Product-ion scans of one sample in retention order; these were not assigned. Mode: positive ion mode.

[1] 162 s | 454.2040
ions <- data.frame(Mz = c(127.0793, 130.0675, 213.0079, 242.1406, 260.1492, 293.1912, 307.1003, 436.2087, 436.2260, 437.2151),
  y = c(15, 34, 18, 43, 100, 15, 16, 23, 29, 13))

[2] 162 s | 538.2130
ions <- data.frame(Mz = c(214.1502, 231.0206, 232.1567, 289.0513, 289.0635, 355.0818, 441.2020, 467.1719, 520.2499, 520.2739),
  y = c(31, 23, 15, 23, 100, 18, 9, 9, 21, 14))

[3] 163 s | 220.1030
ions <- data.frame(Mz = c(94.0637, 120.0447, 138.0581, 144.0894, 145.0999, 148.0775, 161.0886, 174.1255, 176.1102, 178.1234),
  y = c(8, 19, 100, 7, 12, 6, 7, 6, 9, 60))

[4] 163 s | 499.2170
ions <- data.frame(Mz = c(207.0686, 225.0526, 273.1055, 295.0750, 337.1852, 337.1996, 338.1831, 370.1216, 370.1363, 390.2340),
  y = c(36, 19, 19, 32, 97, 100, 32, 22, 18, 25))

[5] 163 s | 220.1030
ions <- data.frame(Mz = c(110.0607, 121.0879, 122.0988, 138.0569, 162.1357, 176.1080, 178.1177, 178.1302, 202.0560, 202.1244),
  y = c(9, 7, 11, 100, 11, 19, 31, 32, 8, 8))

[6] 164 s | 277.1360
ions <- data.frame(Mz = c(91.0540, 97.0780, 114.1020, 119.0495, 120.0576, 147.0442, 148.0486, 201.0497, 246.9598),
  y = c(3, 2, 7, 11, 13, 100, 7, 2, 3))

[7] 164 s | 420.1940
ions <- data.frame(Mz = c(145.0700, 162.0740, 244.1450, 244.1573, 245.1558, 319.9975, 323.2031, 375.1800, 403.2169, 420.1906),
  y = c(14, 19, 15, 100, 16, 10, 16, 12, 12, 12))

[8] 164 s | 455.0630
ions <- data.frame(Mz = c(154.9648, 187.0310, 191.0621, 213.0044, 213.0150, 214.0208, 231.0108, 231.0195, 231.0529, 289.0612),
  y = c(47, 76, 19, 79, 83, 18, 41, 100, 19, 69))

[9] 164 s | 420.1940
ions <- data.frame(Mz = c(73.0335, 120.0903, 193.9662, 222.1494, 244.1498, 244.1617, 358.0725, 379.1126, 402.2172, 406.2036),
  y = c(16, 12, 14, 19, 75, 100, 15, 13, 27, 19))

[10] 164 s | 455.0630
ions <- data.frame(Mz = c(110.9749, 154.9635, 154.9705, 187.0263, 187.0360, 213.0061, 214.0126, 231.0176, 289.0555, 289.0650),
  y = c(11, 19, 10, 33, 25, 100, 14, 50, 18, 19))

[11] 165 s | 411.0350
ions <- data.frame(Mz = c(96.9967, 110.9765, 115.0083, 143.0008, 160.9892, 168.9825, 201.0439, 204.9809, 245.0327, 245.0447),
  y = c(11, 9, 76, 16, 16, 28, 51, 100, 67, 33))

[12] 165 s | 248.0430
ions <- data.frame(Mz = c(56.9708, 98.0000, 110.9733, 115.0083, 120.0507, 121.0622, 123.0203, 149.0251, 154.9598, 186.9896),
  y = c(11, 11, 11, 18, 10, 10, 100, 13, 10, 11))

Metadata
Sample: run type: blank
Dataset: CoverCrop RootExudates LCMS/MS DDA
